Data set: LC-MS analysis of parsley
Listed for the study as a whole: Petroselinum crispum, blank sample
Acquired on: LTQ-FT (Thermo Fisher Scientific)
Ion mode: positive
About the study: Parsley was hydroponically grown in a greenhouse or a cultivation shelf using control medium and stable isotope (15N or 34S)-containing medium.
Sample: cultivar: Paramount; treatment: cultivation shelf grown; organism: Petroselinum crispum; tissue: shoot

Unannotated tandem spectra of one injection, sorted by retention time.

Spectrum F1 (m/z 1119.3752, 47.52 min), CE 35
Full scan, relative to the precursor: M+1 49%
top, above 70% of base peak: 928.5012; 1056.0560; 1086.0659
high, 30-70%: 963.6654
mid, 10-30%: 560.2288; 957.5731; 984.6808; 989.0929; 1002.8196; 1045.5874; 1066.4667; 1089.8308; 1102.4192
low, below 10%: 371.4033; 956.4028; 1074.2417; 1075.5100

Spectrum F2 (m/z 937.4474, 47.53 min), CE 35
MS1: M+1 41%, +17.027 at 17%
top, above 70% of base peak: 761.6248; 872.0869
high, 30-70%: 438.5323; 498.3752; 550.2974; 635.4847; 659.8523; 671.4311; 712.6615; 721.2889; 760.9315; 805.3483; 837.5247; 862.6635; 875.6579; 894.9401; 906.0930; 919.6370
mid, 10-30%: 609.7838; 893.6388; 918.4655

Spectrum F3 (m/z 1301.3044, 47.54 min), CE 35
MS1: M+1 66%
top, above 70% of base peak: 1071.0292; 1258.9076
high, 30-70%: 1230.6313; 1284.4528
mid, 10-30%: 1055.6018; 1126.6066; 1202.6742; 1267.8254

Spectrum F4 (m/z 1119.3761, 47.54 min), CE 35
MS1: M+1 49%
top, above 70% of base peak: 465.1216; 871.8937; 1030.1309
high, 30-70%: 431.2037; 552.3170; 583.7924; 752.5443; 811.7173; 904.5526; 931.3705; 987.5676; 1059.9248; 1076.6562
mid, 10-30%: 981.6707; 1013.4863; 1018.9910; 1070.2469

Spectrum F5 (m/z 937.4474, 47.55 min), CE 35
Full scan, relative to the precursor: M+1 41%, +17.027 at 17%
top, above 70% of base peak: 920.3864
high, 30-70%: 624.3453; 701.6160; 751.9526
mid, 10-30%: 411.9102; 466.4519; 543.2120; 586.5746; 617.1517; 671.2460; 735.3010; 761.6944; 775.4020; 801.7937; 845.5176; 894.6007; 919.4903
low, below 10%: 436.3719; 490.5623; 589.5137; 838.4578; 902.8437

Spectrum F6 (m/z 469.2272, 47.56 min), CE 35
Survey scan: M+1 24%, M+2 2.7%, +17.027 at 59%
top, above 70% of base peak: 452.1707
high, 30-70%: 335.1243; 442.3062; 453.2696
mid, 10-30%: 294.9348; 333.1686; 334.2199; 446.9377; 447.8105; 455.8288; 460.6763
low, below 10%: 162.0048; 189.1527; 199.0230; 222.1863; 230.1155; 253.0523; 273.1913; 296.2260; 301.1295; 309.1396; 310.2135; 316.1174; 336.3744; 337.0573; 346.2448; 347.3277; 351.2274; 401.1463; 408.2848; 411.3040; 424.2920; 426.4292; 434.3451; 440.2355; 443.2307

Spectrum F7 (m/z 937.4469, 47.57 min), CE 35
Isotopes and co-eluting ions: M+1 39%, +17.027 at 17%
top, above 70% of base peak: 635.2920; 920.4206; 929.4427
high, 30-70%: 349.2453; 468.3689; 493.4579; 600.4313; 636.4420; 776.4720; 791.1010; 878.8655
mid, 10-30%: 425.3564; 473.4697; 525.2776; 567.1198; 628.9413; 634.5928; 824.2495; 830.5980; 902.6822; 909.4412
low, below 10%: 266.9000; 758.4311

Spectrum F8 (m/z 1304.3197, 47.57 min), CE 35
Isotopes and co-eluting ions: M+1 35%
top, above 70% of base peak: 1093.3074; 1268.9169
mid, 10-30%: 1003.3911; 1228.7812; 1285.4080
low, below 10%: 1002.5186

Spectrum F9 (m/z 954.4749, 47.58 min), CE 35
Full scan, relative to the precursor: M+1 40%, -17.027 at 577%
top, above 70% of base peak: 792.6932; 922.6329; 936.0845
high, 30-70%: 616.3815; 631.2324; 654.1155; 734.5567; 738.0107
mid, 10-30%: 304.2875; 466.3793; 554.4564; 778.6894; 825.4951; 879.7589; 895.1461

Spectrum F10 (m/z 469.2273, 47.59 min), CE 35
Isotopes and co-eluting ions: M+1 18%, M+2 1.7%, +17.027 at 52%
top, above 70% of base peak: 442.2171
high, 30-70%: 452.1075; 453.2447
mid, 10-30%: 230.0603; 239.2495; 281.9457; 333.3248; 336.4124; 424.1398
low, below 10%: 216.0861; 225.9518; 240.2407; 264.1516; 267.0737; 293.2488; 295.2374; 309.3582; 321.1301; 329.2233; 334.1098; 335.0385; 354.1196; 379.2814; 381.1666; 382.9561; 385.9777; 398.7247; 401.1224; 407.9944; 411.2862; 416.7000; 428.0775; 434.6501; 438.0625; 441.0796; 443.3746

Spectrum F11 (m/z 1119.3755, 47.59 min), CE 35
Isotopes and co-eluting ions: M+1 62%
top, above 70% of base peak: 990.2693
high, 30-70%: 890.1959
mid, 10-30%: 778.0690; 878.1372; 879.3126; 989.5262
low, below 10%: 356.2275; 394.0540; 419.8648; 427.0164; 434.7964; 487.1015; 534.1503; 546.3530; 554.4592; 579.7018; 627.0447; 634.0861; 664.2432; 666.0623; 666.7822; 705.0542; 763.6185; 766.1439; 790.2728; 827.5406; 837.3853; 839.4229; 853.3682; 858.2025; 872.5009; 884.3549; 919.1398; 931.6013; 1071.2653; 1103.9515

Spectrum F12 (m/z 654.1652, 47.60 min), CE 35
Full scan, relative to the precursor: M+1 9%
top, above 70% of base peak: 271.0856; 521.1498
high, 30-70%: 272.0886; 273.0731
mid, 10-30%: 519.1589; 520.1478; 522.1730
low, below 10%: 274.0599; 313.2181; 314.2678; 404.1927; 405.2863; 433.0745; 434.0941; 435.1484; 476.1668; 477.1589; 565.2015; 566.1897; 567.1121; 568.1073; 635.2056

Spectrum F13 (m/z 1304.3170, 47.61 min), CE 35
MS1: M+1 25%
top, above 70% of base peak: 1205.6686
high, 30-70%: 543.5607
mid, 10-30%: 1050.3486

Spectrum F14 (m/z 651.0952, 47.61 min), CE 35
top, above 70% of base peak: 271.0715
high, 30-70%: 519.1492
low, below 10%: 313.2053; 403.0696; 433.0483; 475.2620; 501.1058; 565.1699

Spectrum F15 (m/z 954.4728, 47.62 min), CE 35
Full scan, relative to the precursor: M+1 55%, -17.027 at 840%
top, above 70% of base peak: 707.3853; 821.8745
high, 30-70%: 550.8167; 671.9614; 778.2186; 822.6919; 898.1313; 918.7170; 936.2253
mid, 10-30%: 386.1251; 507.5252; 640.6013

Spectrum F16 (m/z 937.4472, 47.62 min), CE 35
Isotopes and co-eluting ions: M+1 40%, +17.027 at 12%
top, above 70% of base peak: 860.3307; 921.0363
high, 30-70%: 464.3086; 522.1163; 629.3206; 673.2146
mid, 10-30%: 309.1259; 367.3883; 383.3304; 613.6243; 680.4874; 738.5454; 777.5057; 821.6880; 823.0174; 833.2822; 846.4348; 903.1473

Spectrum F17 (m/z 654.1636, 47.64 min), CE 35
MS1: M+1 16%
top, above 70% of base peak: 271.0781; 521.1396
high, 30-70%: 272.0650; 273.1017
mid, 10-30%: 519.1765; 520.1635; 522.2526; 567.0109
low, below 10%: 274.1617; 314.1290; 403.1796; 404.0884; 405.1491; 433.0592; 434.2043; 435.1970; 475.2418; 476.2458; 477.1849; 503.2800; 568.2908; 609.2454; 635.1890

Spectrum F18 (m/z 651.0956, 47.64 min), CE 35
top, above 70% of base peak: 271.0580
high, 30-70%: 519.1617
low, below 10%: 403.2292; 433.2305; 475.1963; 501.2943; 565.2038

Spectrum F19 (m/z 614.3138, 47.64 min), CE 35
top, above 70% of base peak: 391.2899; 500.4141
high, 30-70%: 255.2936; 308.8577; 347.4121; 380.1642; 413.5070; 527.6807; 543.2239; 596.4814; 597.1318
mid, 10-30%: 241.1326; 525.0350; 570.5729

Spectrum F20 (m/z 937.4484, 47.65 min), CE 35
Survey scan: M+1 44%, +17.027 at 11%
top, above 70% of base peak: 894.9570
high, 30-70%: 517.0299; 657.7971; 723.2014; 777.7065; 895.7173; 920.5855
mid, 10-30%: 685.4217; 776.4327; 808.7924

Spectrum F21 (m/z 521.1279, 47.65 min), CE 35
top, above 70% of base peak: 273.0735
high, 30-70%: 271.0430; 272.0936
mid, 10-30%: 434.2888; 435.2694; 503.1026
low, below 10%: 152.9089; 195.0014; 297.2169; 315.1755; 339.1049; 351.3045; 381.0195; 433.0811; 441.5352; 461.3687; 477.2042; 485.0987; 494.4800; 512.5822

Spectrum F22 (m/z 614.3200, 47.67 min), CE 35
top, above 70% of base peak: 570.2330; 596.5515
high, 30-70%: 307.3673; 314.1082; 520.1428; 542.4691; 595.9394
mid, 10-30%: 227.1494; 300.8701; 390.0024; 434.4284; 445.8953; 452.2169; 498.2710; 508.2870; 560.5638; 564.5594; 578.7963; 583.4254; 600.7164
low, below 10%: 249.7567; 283.1359; 293.6861; 379.1598; 582.6981; 586.3343

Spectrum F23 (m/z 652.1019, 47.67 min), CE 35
top, above 70% of base peak: 271.0711
high, 30-70%: 519.1247
mid, 10-30%: 272.0435; 520.2458
low, below 10%: 403.1526; 433.1646; 434.1451; 475.2075; 501.2272; 565.1058; 566.1920; 633.2076

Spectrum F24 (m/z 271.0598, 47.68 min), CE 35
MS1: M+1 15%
top, above 70% of base peak: 152.9301
high, 30-70%: 154.0024; 226.1243; 229.0677; 230.1157
mid, 10-30%: 122.0141; 144.9843; 146.0596; 203.1049; 204.0705; 225.1561; 244.1683
low, below 10%: 95.0719; 118.9423; 120.0674; 121.1189; 154.9789; 163.0949; 187.0762; 205.1652; 211.0292; 212.1676; 216.1019; 223.9456; 231.0439; 243.1201; 247.0986; 253.3030; 254.2479; 255.1941

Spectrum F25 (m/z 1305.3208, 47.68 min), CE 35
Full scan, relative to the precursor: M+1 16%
top, above 70% of base peak: 695.1551; 1201.9585
high, 30-70%: 663.6783; 1024.0156; 1092.0112
mid, 10-30%: 932.9948; 1010.8214

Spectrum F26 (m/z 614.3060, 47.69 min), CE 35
top, above 70% of base peak: 307.6655; 569.4656
high, 30-70%: 554.2005; 556.5648; 572.3266; 596.1521
mid, 10-30%: 283.3035; 331.2924; 583.6081; 586.6199; 595.4813

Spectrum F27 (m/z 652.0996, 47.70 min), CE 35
top, above 70% of base peak: 271.0587
high, 30-70%: 519.0977
mid, 10-30%: 272.0491; 520.2394
low, below 10%: 313.0748; 403.0522; 433.2092; 434.3050; 475.1230; 501.1312; 565.1024; 566.1619; 607.1335

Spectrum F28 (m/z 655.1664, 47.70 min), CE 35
top, above 70% of base peak: 271.1025; 272.0835; 522.1731
high, 30-70%: 273.0804; 274.1855; 521.2132
mid, 10-30%: 520.3343; 523.2607
low, below 10%: 202.9328; 275.0455; 314.0674; 404.2847; 405.2781; 406.3636; 433.2751; 434.2039; 435.1861; 436.2019; 475.3736; 476.3746; 477.4585; 478.2018; 504.1937; 519.3152; 566.1568; 567.5190; 568.2934; 569.0073; 609.9283; 636.2455

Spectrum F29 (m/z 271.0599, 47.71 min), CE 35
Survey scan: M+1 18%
top, above 70% of base peak: 152.9166
high, 30-70%: 154.0243; 226.1641; 230.1339
mid, 10-30%: 119.0132; 144.9457; 146.0236; 155.1063; 203.0473; 203.9870; 229.2382; 243.0327; 244.0721; 253.2984; 254.3052
low, below 10%: 121.0065; 122.0975; 147.0354; 150.1306; 163.1139; 163.9362; 201.1450; 202.1870; 211.1163; 212.1625; 214.1492; 224.9624; 228.1540; 239.0306; 240.1018; 248.0886

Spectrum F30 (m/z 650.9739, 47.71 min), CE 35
top, above 70% of base peak: 271.0675
high, 30-70%: 519.1564
low, below 10%: 403.1779; 433.1094; 475.0655; 483.1163; 501.2533; 565.1840; 633.1835

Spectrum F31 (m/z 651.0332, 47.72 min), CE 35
top, above 70% of base peak: 271.0797
high, 30-70%: 519.1507
low, below 10%: 313.1071; 403.2509; 433.1686; 475.1122; 501.2347; 565.1835

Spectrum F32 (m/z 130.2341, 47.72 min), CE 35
top, above 70% of base peak: 83.9568
mid, 10-30%: 88.9967; 109.9953
low, below 10%: 57.0382; 69.0133; 71.9480; 74.0675; 85.1203; 86.0173; 102.1414; 111.9578; 112.9337; 118.9306

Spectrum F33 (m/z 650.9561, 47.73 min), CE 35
top, above 70% of base peak: 271.0753
high, 30-70%: 519.1581
low, below 10%: 403.1501; 433.1629; 475.2322; 501.1830; 565.1342

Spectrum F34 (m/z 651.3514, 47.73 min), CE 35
top, above 70% of base peak: 271.0927
high, 30-70%: 519.1317
low, below 10%: 403.0534; 433.0660; 475.2354; 501.2635; 565.2411

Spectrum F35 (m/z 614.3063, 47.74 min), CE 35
top, above 70% of base peak: 596.3268
high, 30-70%: 224.1097; 578.6925; 581.8333; 595.3373
mid, 10-30%: 305.2809; 437.1057; 446.4376; 488.5410; 523.7399; 541.4252

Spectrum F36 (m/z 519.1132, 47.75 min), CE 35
top, above 70% of base peak: 271.0679
mid, 10-30%: 433.1310
low, below 10%: 475.1611; 501.2385

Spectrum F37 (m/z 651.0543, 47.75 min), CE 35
top, above 70% of base peak: 271.0524
high, 30-70%: 519.2083
low, below 10%: 403.2151; 433.2014; 475.2328; 565.1170; 633.2415

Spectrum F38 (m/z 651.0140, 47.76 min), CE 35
top, above 70% of base peak: 271.1413
high, 30-70%: 519.1990
low, below 10%: 403.1083; 433.0692; 475.2056; 501.2077; 565.1550; 633.0860

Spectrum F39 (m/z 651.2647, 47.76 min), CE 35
top, above 70% of base peak: 271.0456
high, 30-70%: 519.1551
low, below 10%: 403.3115; 433.1763; 475.2638; 501.2136; 565.0657

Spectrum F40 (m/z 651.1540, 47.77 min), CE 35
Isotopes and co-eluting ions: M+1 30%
top, above 70% of base peak: 271.0980
high, 30-70%: 519.1683
mid, 10-30%: 272.1749; 520.2538
low, below 10%: 403.2806; 433.1151; 475.1736; 501.3254; 565.1835; 566.1489
